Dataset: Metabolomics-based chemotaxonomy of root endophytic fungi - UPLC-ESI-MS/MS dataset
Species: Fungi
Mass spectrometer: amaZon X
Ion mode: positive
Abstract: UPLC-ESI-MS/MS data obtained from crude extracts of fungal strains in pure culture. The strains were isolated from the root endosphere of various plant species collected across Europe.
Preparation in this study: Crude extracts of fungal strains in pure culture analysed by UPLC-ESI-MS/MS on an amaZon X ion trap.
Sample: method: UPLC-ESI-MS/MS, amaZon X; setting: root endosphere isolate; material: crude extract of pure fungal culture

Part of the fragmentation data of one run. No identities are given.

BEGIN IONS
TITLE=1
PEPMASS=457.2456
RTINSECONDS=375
197.1143 14
237.0692 9
243.1152 32
245.0832 12
263.1179 29
265.1580 15
266.0841 9
281.0884 20
283.1439 12
291.1398 11
297.1152 11
299.1175 22
300.0756 13
305.1862 9
317.1353 14
318.1318 15
329.1876 58
345.1930 12
361.1429 10
367.2609 9
375.1651 11
385.1801 41
386.2109 24
395.1270 9
403.2260 96
404.1630 21
409.2070 10
419.1678 16
420.2093 13
421.2010 70
422.2210 20
437.2029 34
438.1524 21
439.1910 100
440.2001 31
441.0931 10
END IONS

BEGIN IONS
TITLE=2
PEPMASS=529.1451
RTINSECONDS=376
315.0517 12
343.1443 15
351.0883 15
353.0936 15
361.1613 17
369.1691 16
393.2854 10
401.0294 10
403.1674 58
417.0414 15
419.1479 15
424.1522 10
447.0636 15
449.1648 12
465.1417 20
467.1480 11
468.2547 15
471.1661 43
472.1409 11
475.1995 10
476.6852 11
482.1531 16
483.1179 13
484.0270 11
485.1299 12
491.1222 16
493.1488 41
494.1420 21
497.1693 13
509.1851 41
510.1153 50
511.1038 100
511.2859 14
512.0981 57
512.9484 17
513.1974 28
END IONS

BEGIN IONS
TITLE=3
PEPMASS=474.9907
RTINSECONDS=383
205.0675 8
213.0866 15
231.1074 5
241.1065 6
247.1549 6
255.0950 6
259.1868 8
263.0780 5
265.1026 6
283.2249 12
293.1694 5
301.1873 8
311.1903 37
312.1813 10
329.1662 100
330.1559 20
347.1536 15
357.1897 5
369.1258 5
373.1560 5
393.2675 5
409.1785 7
419.1953 12
420.1962 5
421.2485 6
427.2569 7
429.1900 7
430.1119 6
437.2306 28
438.2275 10
439.2079 16
441.2008 5
455.2011 49
456.2356 22
457.2384 33
458.2219 15
END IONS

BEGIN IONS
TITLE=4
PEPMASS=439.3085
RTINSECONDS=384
227.0973 5
243.1331 4
261.0359 5
263.1523 5
265.1124 4
279.1277 4
283.1553 7
285.0954 5
299.1538 4
309.1080 6
317.1625 5
325.1049 6
329.1752 4
351.2662 7
355.1739 4
369.1751 7
380.0669 9
385.1896 5
386.2625 4
391.1114 4
392.0063 5
392.2387 6
393.1830 12
393.9852 4
394.2599 5
402.1248 4
403.2131 33
404.2663 13
410.3011 5
413.0688 4
419.2248 7
420.1824 25
421.2062 100
422.1526 20
422.3081 4
423.2509 5
END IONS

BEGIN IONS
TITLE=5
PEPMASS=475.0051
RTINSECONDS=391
283.1421 17
284.1735 7
295.1791 8
299.0865 9
301.1446 78
302.1602 16
305.0718 7
311.1676 12
329.2342 13
341.1885 8
347.1893 12
375.2276 14
385.1907 12
391.2018 9
393.2390 38
394.2608 10
395.2157 8
403.2187 19
409.2940 15
411.1576 11
419.2187 26
420.2062 14
421.2316 30
422.2272 13
427.1498 14
429.1075 13
431.1564 8
437.2040 47
438.2122 16
439.2081 56
440.2390 12
455.2251 97
456.2398 47
457.2085 100
458.1807 35
459.0233 8
END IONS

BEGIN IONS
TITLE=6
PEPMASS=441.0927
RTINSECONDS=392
281.1124 5
283.1921 6
293.0417 5
295.1890 8
297.0940 5
299.0783 6
301.1555 6
307.1174 7
311.2194 5
313.1714 6
329.2016 7
335.1938 8
347.2742 5
351.1844 6
353.0974 7
359.2147 5
365.2426 5
369.1794 14
371.1838 11
375.2343 6
379.2127 5
383.1914 6
385.1817 8
387.2434 8
395.1825 6
396.1744 7
403.2383 23
404.2151 11
405.2332 54
406.1743 9
409.3708 5
411.2186 9
421.2245 71
422.2333 26
423.2215 100
424.2512 23
END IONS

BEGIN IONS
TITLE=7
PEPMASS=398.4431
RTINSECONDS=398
121.1337 20
126.1361 24
131.1031 32
133.0803 27
142.0296 23
145.1025 28
147.0762 30
150.0233 21
157.0953 100
159.1476 19
169.1090 16
171.1603 18
178.1487 17
183.1160 31
212.1939 17
252.0550 23
253.1738 94
271.1513 36
283.2195 19
327.1921 89
328.2509 36
329.6783 26
338.0461 24
339.1588 17
352.1491 30
354.0851 17
355.2966 16
363.1303 21
364.1855 19
368.0504 16
379.0189 38
380.1496 58
381.0508 32
382.1589 33
383.2711 53
396.3386 31
END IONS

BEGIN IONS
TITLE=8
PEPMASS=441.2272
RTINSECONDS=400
233.1816 10
265.0757 7
267.1441 11
281.1935 10
283.1342 11
285.2131 7
291.1296 7
299.0991 12
301.1766 6
309.2236 8
313.2129 8
335.1664 10
347.1241 7
353.1973 11
366.1646 9
367.1852 14
371.1833 26
375.2162 7
377.2235 7
381.1894 8
384.1109 6
385.2428 10
387.2538 14
393.2278 13
395.2213 11
396.1316 6
403.2393 22
404.2273 14
405.1956 43
406.2591 12
411.2266 8
413.3315 7
421.2288 72
422.2572 36
423.2474 100
424.2647 31
END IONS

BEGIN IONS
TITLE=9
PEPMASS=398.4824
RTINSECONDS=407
126.1332 12
159.1631 13
183.1154 11
195.1615 10
197.1792 13
231.0792 11
239.1598 14
253.2025 23
255.1056 12
271.0665 15
272.0414 10
279.3009 10
286.0116 12
295.1879 14
297.2140 13
299.3530 11
307.0507 21
313.1150 10
323.9992 11
327.1716 21
330.0150 17
335.0615 13
335.9593 9
338.0998 15
339.0036 13
339.9747 10
341.0740 13
353.0717 17
362.1461 11
363.3327 15
375.8382 10
379.2623 73
380.2492 66
381.2585 100
382.1786 16
383.2352 18
END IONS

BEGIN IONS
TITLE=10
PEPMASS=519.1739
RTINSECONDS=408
203.0577 24
321.1031 17
322.2589 10
329.1603 19
330.1708 16
339.1725 100
340.1493 28
357.1936 10
373.1027 8
385.1645 8
387.0963 14
389.2430 10
402.9357 11
405.1382 7
441.2551 8
455.0638 7
457.2118 9
460.1680 9
462.0774 7
463.0769 8
471.2530 8
472.0679 11
473.1146 8
474.0954 8
476.1297 8
482.2297 8
483.2101 10
484.2617 15
486.0810 11
490.1410 7
499.1992 52
500.1568 38
501.2159 80
502.1696 35
502.3050 8
503.0894 19
END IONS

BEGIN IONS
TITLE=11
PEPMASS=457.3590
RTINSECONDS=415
209.1126 5
245.1249 6
263.1591 16
265.1268 14
277.2572 8
281.0822 13
283.1305 5
287.1235 9
296.1336 5
307.1478 10
309.1653 5
315.0901 8
317.1835 5
327.1882 6
335.0201 5
345.1528 5
357.2036 7
375.1967 7
385.1983 6
387.1263 5
393.1956 7
395.1549 5
397.1996 7
403.2590 48
404.2100 18
412.1255 10
419.8523 6
420.2352 11
421.2238 78
422.2006 32
423.1029 6
437.1811 9
438.1956 36
439.2237 100
440.2251 30
441.2377 13
END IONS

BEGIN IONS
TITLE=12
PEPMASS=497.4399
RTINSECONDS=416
221.0656 16
263.0981 8
265.1505 14
273.0557 8
291.1517 8
301.2893 10
311.1192 13
327.1760 40
329.1535 100
330.1535 25
339.0515 9
370.0564 8
379.1345 9
397.2135 9
419.2277 11
433.2455 33
434.2515 17
435.2827 31
437.1401 16
439.2054 14
440.0808 11
450.2580 8
451.1769 31
452.2195 23
453.1695 19
454.2377 9
460.2198 9
461.1454 28
462.2620 14
463.2375 15
465.1591 8
470.1666 9
478.1750 37
479.1854 87
480.2324 65
481.1969 52
END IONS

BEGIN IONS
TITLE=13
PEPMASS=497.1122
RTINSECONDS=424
277.9745 10
311.1241 16
318.3048 11
319.1105 16
327.1732 19
357.1829 11
363.0973 15
369.1087 21
382.0921 14
407.3277 12
425.2440 10
426.6689 13
433.2113 18
434.1908 12
435.1979 15
436.0518 17
437.2838 24
438.1428 31
439.2122 22
449.2195 14
450.1555 12
451.0731 25
452.1326 26
455.0662 18
459.2137 15
460.1530 10
461.1190 26
462.2564 11
469.1886 12
475.0771 13
477.2033 49
477.8200 12
478.1701 50
479.1727 100
480.2505 39
481.1746 37
END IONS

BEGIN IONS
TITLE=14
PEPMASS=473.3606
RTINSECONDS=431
160.9773 2
235.0846 14
235.2198 3
236.0952 4
241.0891 4
273.0464 3
301.1596 7
311.2292 7
312.1067 3
328.7935 6
329.1748 100
330.1925 18
341.1938 2
346.7429 4
347.1500 94
348.1707 20
349.2382 2
360.9298 3
361.1450 6
373.2171 2
411.1456 2
437.1921 6
454.1527 3
455.2178 34
456.2141 7
457.1328 2
END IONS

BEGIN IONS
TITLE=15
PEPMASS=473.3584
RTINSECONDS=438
189.1071 5
235.1719 6
301.1975 11
311.2071 12
329.1735 92
330.2161 16
345.1493 10
347.2048 53
348.1771 15
358.0328 6
359.1296 5
361.1519 5
363.1806 5
386.0969 10
396.2144 6
401.1727 11
409.2016 9
411.2286 8
412.1947 7
415.1766 6
419.1527 7
426.1493 5
427.2342 10
428.0355 5
429.2135 9
432.0379 6
436.3466 6
437.2214 27
438.2874 13
439.1982 8
453.2119 14
454.1743 24
454.3744 6
455.2207 100
456.1642 22
457.2638 19
END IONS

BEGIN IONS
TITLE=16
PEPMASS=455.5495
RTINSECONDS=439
184.1822 9
241.1512 8
243.1379 7
253.1582 9
267.1475 7
283.2359 9
297.1541 14
311.1936 13
314.0775 10
326.1187 9
329.1924 32
330.1944 11
331.1567 7
333.0921 7
354.1523 18
355.1755 8
359.1870 11
361.2233 8
375.2306 8
381.2072 12
391.1787 15
392.1240 9
397.1901 7
401.2515 13
403.2748 8
409.1245 13
411.1926 13
419.2044 53
420.2063 13
421.1940 13
427.2364 10
436.1606 32
437.2092 100
438.1716 35
438.9361 10
439.2778 52
END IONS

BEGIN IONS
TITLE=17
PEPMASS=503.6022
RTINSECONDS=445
185.0080 7
200.9872 12
203.0251 34
204.1112 3
243.2054 3
245.1019 4
271.1006 7
285.0791 3
323.1760 11
325.1814 8
341.1732 100
342.1466 19
343.2407 6
368.0799 3
389.1235 3
405.1795 14
411.2311 3
413.1986 2
421.2531 3
421.7104 2
435.2619 3
439.1931 5
443.1735 4
446.1638 3
455.2380 2
456.2450 3
457.2758 18
458.2939 4
467.3819 3
469.2057 3
475.1101 3
483.1873 9
484.2731 6
485.2343 19
486.2001 5
487.2092 23
END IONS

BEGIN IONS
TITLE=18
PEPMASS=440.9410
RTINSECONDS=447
249.1649 7
251.1594 10
267.1065 7
281.1684 6
283.1909 6
284.1310 6
285.1679 7
291.1553 5
297.1887 6
299.1069 6
301.1186 9
311.1542 6
313.1807 6
343.0418 6
347.2113 6
351.2079 6
353.2368 6
369.2526 6
375.2787 8
377.2458 9
383.2008 6
385.1992 6
387.1899 8
393.1532 11
394.2015 8
395.2711 10
403.1961 27
404.1978 9
405.1884 32
406.2955 9
411.2672 7
412.1551 6
421.2772 78
422.2097 30
423.2198 100
424.2286 16
END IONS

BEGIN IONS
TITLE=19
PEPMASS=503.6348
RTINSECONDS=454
203.0288 13
243.1755 9
317.0918 9
321.1478 9
322.1693 19
323.1507 16
329.2170 24
330.1973 8
337.1024 12
340.2368 9
341.2183 60
342.1664 18
343.2090 10
385.1842 13
399.1482 13
405.0989 13
412.2346 8
413.1748 69
420.2538 9
432.1773 9
441.2609 17
445.1948 10
457.2589 17
458.1948 14
459.2004 10
466.1371 11
467.2918 22
469.2824 100
470.1646 9
472.1000 8
476.2571 10
483.7812 8
484.2118 25
485.2401 40
486.1464 47
487.1760 46
END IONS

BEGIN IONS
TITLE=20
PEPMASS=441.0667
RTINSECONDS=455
135.1132 5
227.1014 4
254.2005 4
255.1777 6
267.1791 4
269.1079 5
271.2039 5
279.1793 4
283.2020 5
285.1468 5
295.1732 6
299.2113 4
308.1166 4
309.1926 4
311.0814 4
313.1610 5
317.1711 6
323.1500 4
327.1062 4
327.3328 4
339.1710 6
375.1904 4
377.2699 8
385.2388 7
387.2120 6
393.1825 9
395.1357 5
403.2506 22
404.2722 8
405.2468 24
406.2328 10
411.2489 9
421.2297 64
422.2451 30
423.2512 100
424.2245 23
END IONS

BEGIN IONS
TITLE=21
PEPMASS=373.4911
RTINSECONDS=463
129.0552 13
133.1780 13
147.0407 10
175.0843 26
184.0529 11
222.1156 18
222.9901 9
225.2348 15
262.1731 10
263.9935 11
277.3313 11
282.1791 11
287.0749 10
293.1716 22
301.1351 14
302.9905 13
303.9277 10
311.0061 11
326.3054 10
327.2875 15
329.2081 19
336.3068 10
337.1758 22
338.1197 12
341.1791 11
342.0527 12
345.1154 11
346.7409 12
348.8583 17
352.0178 12
354.0725 67
355.1424 62
356.2350 100
357.1791 26
358.1534 23
362.7098 14
END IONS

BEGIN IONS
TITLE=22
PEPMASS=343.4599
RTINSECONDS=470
189.1685 6
196.0841 5
215.9907 4
223.0848 9
224.1783 5
225.9908 5
227.1796 7
238.0845 5
240.2665 100
241.1846 8
245.0193 26
251.2092 4
267.0615 4
284.1415 5
296.8659 4
301.0071 6
314.0574 7
319.1817 5
321.7424 5
322.8095 5
323.8416 9
324.2502 14
325.1726 26
326.0765 9
332.8030 7
333.3357 13
END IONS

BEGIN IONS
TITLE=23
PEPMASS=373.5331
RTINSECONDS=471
201.1112 15
226.0220 11
245.0362 14
248.1470 14
261.9419 18
265.3030 9
269.1489 10
273.9606 9
291.1798 10
294.0765 9
301.1812 9
303.7132 9
309.0223 12
311.1445 11
312.0815 27
313.0346 18
314.1087 13
315.9625 10
317.2413 10
325.0229 13
326.0874 16
326.8660 9
328.0366 13
342.9958 45
344.0217 30
351.7820 9
352.3356 9
353.0117 9
354.2585 26
355.2176 26
356.2005 13
357.2308 13
358.0186 100
358.1698 13
359.0044 35
365.7099 9
END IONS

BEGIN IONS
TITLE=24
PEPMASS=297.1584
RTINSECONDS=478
183.0808 95
184.0632 3
185.0848 100
186.0938 7
267.1801 9
277.2152 14
279.2399 9
END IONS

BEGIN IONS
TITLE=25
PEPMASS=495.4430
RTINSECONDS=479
287.0858 20
291.1773 18
325.1302 13
327.1532 25
337.1801 45
345.2119 13
355.2075 25
356.0909 12
357.1119 16
371.1849 18
387.1710 19
388.1525 12
389.0965 68
394.0182 21
395.1441 13
401.1158 11
413.0844 13
419.1295 12
431.2455 68
432.1424 26
433.1885 19
437.0839 70
438.1801 13
448.1158 19
449.2332 82
450.2195 24
451.1737 23
454.0573 52
455.1043 14
459.0999 19
475.9529 11
476.2067 32
477.1875 100
478.1474 54
478.3586 19
479.1465 54
END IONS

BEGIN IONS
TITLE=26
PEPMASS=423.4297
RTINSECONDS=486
243.1172 20
255.0532 17
259.1780 35
263.1769 19
265.1376 17
267.0762 17
273.1540 15
277.1024 27
279.1687 27
283.2560 27
293.1135 14
295.1342 82
296.1585 25
313.1664 21
319.0219 20
324.3509 17
335.1647 30
338.0223 15
339.1545 21
344.0535 15
351.1849 100
353.1575 47
356.9284 14
361.3965 19
363.2415 25
369.0775 54
379.8096 19
384.9282 17
387.3022 42
389.2500 19
403.9858 18
404.1897 14
405.2459 93
406.1158 64
406.4133 24
407.2109 67
END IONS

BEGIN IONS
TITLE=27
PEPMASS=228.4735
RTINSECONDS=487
149.1150 10
151.0832 9
169.9902 9
186.9274 17
187.1870 11
196.0215 10
199.1773 12
201.0845 18
207.0530 20
208.0846 52
209.2080 100
211.2405 40
213.8026 17
END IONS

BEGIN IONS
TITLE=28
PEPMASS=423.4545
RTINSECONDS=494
209.0747 8
223.0274 13
225.1534 6
245.1470 14
251.1575 10
255.0583 8
259.1013 8
277.1269 17
281.1619 19
283.0339 7
285.3264 9
295.1362 20
297.1370 15
308.0750 7
309.1282 7
315.1283 6
335.1555 8
339.2877 7
350.9544 8
351.1500 11
353.1662 14
360.0772 7
363.1701 6
367.1601 7
369.2021 22
377.2289 12
378.2189 10
380.9619 7
386.3844 17
387.2498 9
393.0478 8
396.0178 7
404.1720 33
405.1892 100
406.1834 33
407.1946 8
END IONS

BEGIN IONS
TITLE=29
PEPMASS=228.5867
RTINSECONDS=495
109.0908 14
110.1353 13
123.1460 8
125.0218 7
127.1153 21
133.0779 9
135.1182 12
149.1468 31
153.1776 11
154.0524 10
156.9906 8
170.9285 12
171.9281 8
181.0545 9
182.9908 8
186.9108 10
191.1492 100
202.1783 7
209.1102 89
213.8142 19
221.0219 34
END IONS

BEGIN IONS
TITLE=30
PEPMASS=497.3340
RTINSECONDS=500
271.1848 2
327.1458 3
329.1814 4
334.2267 3
353.1520 3
371.2025 100
372.2095 21
373.1239 5
387.1390 2
417.0478 2
419.1626 3
435.2950 2
451.0876 3
452.1848 2
453.2521 2
455.9974 2
463.3827 3
473.9628 3
478.1415 2
479.2198 14
480.1504 6
481.2139 5
481.4940 3
END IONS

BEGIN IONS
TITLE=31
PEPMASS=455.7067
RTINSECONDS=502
241.0437 6
243.0972 14
246.1203 15
297.1408 6
313.2054 27
331.1701 12
336.1466 5
339.1228 8
351.2117 7
354.1702 8
355.1067 10
356.2692 6
357.1553 100
358.1551 9
367.2272 13
375.1639 10
385.2419 6
391.1749 5
393.1973 13
397.2395 8
401.2054 6
408.1836 8
409.1351 10
410.1521 9
411.2223 15
419.1970 13
421.2510 17
427.1818 12
431.0692 6
436.1821 26
436.7154 5
437.2530 71
438.2102 33
438.9346 8
439.2448 41
444.6687 5
END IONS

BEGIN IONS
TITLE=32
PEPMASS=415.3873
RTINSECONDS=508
115.1109 3
117.1200 5
119.1218 100
120.0977 18
121.0219 3
127.0568 14
133.0889 16
134.0987 4
144.9893 3
151.1097 4
181.0685 3
187.1376 3
200.0842 2
232.0841 3
247.0104 10
251.0509 3
259.0954 6
260.1084 6
260.9964 2
277.0480 23
279.1229 8
280.9903 2
295.0692 55
295.6783 3
296.0814 12
397.1101 23
398.0310 7
398.2053 2
END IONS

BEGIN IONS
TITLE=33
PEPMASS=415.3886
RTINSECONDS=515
119.1352 100
120.0936 11
127.1112 12
133.1018 19
246.9309 4
247.1283 3
248.0343 4
259.0572 8
260.1230 2
277.0818 10
278.0685 5
279.0995 13
295.0754 35
295.9861 5
327.2663 3
337.1916 3
370.0901 3
378.2317 4
380.2890 3
396.1931 4
397.1050 25
398.0803 6
END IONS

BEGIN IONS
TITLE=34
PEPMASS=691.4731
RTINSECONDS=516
355.1410 7
356.1697 2
357.1833 100
358.1664 33
359.1255 27
360.1881 3
547.3092 2
671.5072 2
673.1187 5
674.0581 4
END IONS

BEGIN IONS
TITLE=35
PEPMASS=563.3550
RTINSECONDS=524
241.0705 5
305.9905 2
320.0443 3
406.0531 2
434.3369 2
435.1123 4
439.9286 2
465.1411 9
491.1112 20
492.0925 4
506.4945 2
515.4595 3
518.0886 4
519.1727 100
520.1807 16
521.1288 4
538.3362 3
543.1794 2
544.2250 4
545.2311 9
546.1740 4
547.1024 5
551.0531 3
555.7710 4
END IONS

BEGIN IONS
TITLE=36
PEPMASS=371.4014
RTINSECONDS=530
199.8658 3
201.0529 2
203.0334 2
208.0338 3
231.8656 3
236.0069 2
240.0565 2
241.0052 4
253.9312 2
268.2404 100
269.1954 12
278.2353 5
287.0265 2
299.1101 3
309.1772 2
310.1011 3
311.0674 3
324.2241 4
325.0490 3
326.2198 3
327.1266 2
333.2507 3
340.2557 3
343.0771 2
344.1466 3
347.7679 6
348.2748 5
350.8065 2
352.1772 13
353.2245 13
353.7218 4
354.2852 7
354.9893 5
356.9915 2
END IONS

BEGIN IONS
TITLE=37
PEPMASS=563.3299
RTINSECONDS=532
277.2210 3
295.1852 4
300.0540 4
304.0843 4
319.1170 7
320.1367 4
334.1877 5
363.0784 4
390.4081 4
426.1285 6
433.0976 3
465.2334 12
466.2743 5
484.1002 4
489.1942 4
491.1045 31
492.0785 8
503.2753 4
504.1336 5
505.0172 4
517.0406 4
518.0581 7
519.2015 100
520.2029 34
521.1689 4
522.9577 5
527.1652 7
543.2608 3
543.6716 5
544.2458 10
545.2017 9
545.4290 4
545.8952 5
546.2048 4
547.2592 10
553.0369 4
END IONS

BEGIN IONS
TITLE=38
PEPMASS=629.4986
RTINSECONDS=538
429.2180 23
430.2325 7
447.2443 100
448.2039 29
449.2282 4
611.2433 53
612.2503 13
613.1929 4
END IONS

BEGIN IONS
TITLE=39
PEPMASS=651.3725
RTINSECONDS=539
225.0946 14
310.1173 18
324.1209 32
325.1080 21
338.1519 43
339.1287 8
354.1422 15
359.0949 6
368.1478 14
421.3690 6
431.2543 7
439.1498 28
440.2136 11
452.1808 11
456.0854 6
469.1635 27
470.2032 6
471.2668 20
472.1860 12
474.2898 9
497.2902 7
513.1823 16
514.2504 16
575.1158 7
579.4982 7
588.3966 6
593.3887 8
604.0946 9
614.1578 9
616.2994 6
626.3694 8
633.2184 100
633.5083 7
634.2808 58
635.0400 8
642.5424 7
END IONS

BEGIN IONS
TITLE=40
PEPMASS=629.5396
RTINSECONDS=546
429.2446 14
430.1983 5
447.2303 100
448.2116 29
449.1666 3
611.2354 53
612.2377 22
613.3054 3
END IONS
